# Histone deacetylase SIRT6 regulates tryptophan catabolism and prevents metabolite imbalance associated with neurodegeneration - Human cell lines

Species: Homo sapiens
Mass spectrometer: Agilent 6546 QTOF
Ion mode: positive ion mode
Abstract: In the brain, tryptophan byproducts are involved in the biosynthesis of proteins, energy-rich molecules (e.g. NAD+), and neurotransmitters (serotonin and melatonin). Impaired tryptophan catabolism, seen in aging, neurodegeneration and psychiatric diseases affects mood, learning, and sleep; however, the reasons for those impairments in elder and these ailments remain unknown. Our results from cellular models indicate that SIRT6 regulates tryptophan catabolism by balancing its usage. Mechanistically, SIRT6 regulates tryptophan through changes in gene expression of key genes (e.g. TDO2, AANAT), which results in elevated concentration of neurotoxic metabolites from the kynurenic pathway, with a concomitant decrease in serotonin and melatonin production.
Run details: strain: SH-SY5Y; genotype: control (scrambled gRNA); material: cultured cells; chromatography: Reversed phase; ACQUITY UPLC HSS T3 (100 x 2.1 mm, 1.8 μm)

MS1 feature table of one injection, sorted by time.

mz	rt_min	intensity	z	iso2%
455.383	11.75	2.7e4	-	-
225.148	11.79	2.4e4	-	-
931.486	11.79	2.1e4	-	-
270.315	11.81	9.0e4	1	-
654.333	11.81	2.2e4	-	-
981.496	11.83	3.9e4	-	-
337.234	11.83	3.4e4	-	-
613.999	11.83	1.6e4	-	-
971.483	11.83	1.4e4	-	-
655.001	11.83	1.4e4	-	-
367.151	11.85	4.1e4	-	-
389.135	11.85	3.4e4	-	-
201.184	11.85	3.0e4	-	-
349.143	11.85	1.8e4	-	-
90.055	11.88	2.4e4	-	-
613.330	11.88	2.4e4	-	-
292.102	11.90	4.4e4	-	-
309.225	11.92	7.0e4	-	-
287.244	11.92	4.6e4	-	-
980.994	11.94	3.9e4	1	17
229.119	11.94	3.4e4	-	-
252.195	11.94	1.9e4	-	-
919.688	11.94	1.4e4	-	-
300.289	11.96	4.1e4	-	-
705.024	11.96	1.9e4	-	-
304.175	11.98	3.2e4	-	-
332.206	11.98	2.2e4	-	-
454.154	11.98	2.0e4	-	-
277.179	12.00	1.0e5	-	-
613.664	12.00	2.1e4	-	-
920.495	12.02	3.6e4	-	-
211.169	12.02	1.7e4	-	-
137.132	12.04	3.8e4	-	-
81.070	12.04	2.1e4	-	-
788.963	12.06	4.5e4	-	-
295.188	12.06	2.7e4	-	-
704.356	12.06	2.2e4	-	-
309.203	12.08	4.8e4	-	-
157.122	12.08	2.7e4	-	-
893.481	12.08	1.3e4	2	-
371.326	12.11	2.3e4	-	-
372.310	12.13	2.7e4	-	-
891.657	12.13	1.8e4	-	-
704.690	12.15	2.7e4	-	-
213.148	12.15	1.7e4	-	-
449.148	12.17	4.7e4	1	-
446.310	12.17	4.4e4	-	-
466.174	12.17	2.4e4	1	-
471.130	12.17	1.7e4	-	-
302.305	12.17	1.5e4	-	-
933.506	12.19	2.2e4	2	-
242.284	12.19	2.1e4	-	-
348.070	12.21	1.5e4	-	-
223.096	12.23	1.1e5	-	-
245.078	12.23	9.5e4	-	-
177.054	12.23	6.6e4	-	-
745.249	12.23	1.8e4	1	-
269.172	12.23	1.4e4	-	-
229.119	12.25	2.2e4	-	-
252.195	12.25	1.4e4	-	-
774.948	12.27	3.3e4	-	-
256.299	12.27	2.9e4	-	-
910.485	12.27	2.0e4	2	-
219.137	12.27	1.8e4	-	-
890.654	12.29	3.3e4	-	-
89.008	12.31	5.3e4	-	-
311.184	12.31	1.7e4	-	-
333.166	12.31	1.4e4	-	-
221.152	12.33	4.5e4	-	-
265.188	12.33	2.3e4	-	-
220.145	12.33	2.1e4	-	-
367.142	12.33	1.8e4	-	-
243.206	12.33	1.7e4	-	-
228.195	12.36	2.9e4	-	-
209.153	12.36	2.0e4	-	-
112.519	12.36	1.3e4	-	-
118.094	12.38	3.4e4	-	-
818.960	12.38	1.3e4	1	-
911.488	12.42	1.3e4	-	-
497.332	12.44	4.8e4	-	-
515.319	12.44	4.7e4	-	-
789.466	12.44	4.2e4	-	-
493.337	12.44	2.7e4	-	-
449.347	12.44	2.3e4	-	-
434.311	12.44	2.1e4	-	-
237.106	12.44	2.0e4	-	-
801.904	12.46	1.5e4	-	-
815.966	12.48	1.8e4	2	-
948.452	12.48	1.5e4	-	-
366.139	12.50	9.4e4	-	-
329.229	12.50	5.0e4	1	-
639.223	12.50	2.1e4	-	-
307.247	12.50	1.7e4	-	-
238.216	12.52	1.4e4	-	-
788.461	12.54	7.7e4	-	-
91.008	12.54	6.4e4	-	-
774.445	12.54	5.5e4	-	-
814.965	12.54	3.0e4	2	-
460.268	12.56	7.6e4	-	-
437.192	12.56	5.1e4	-	-
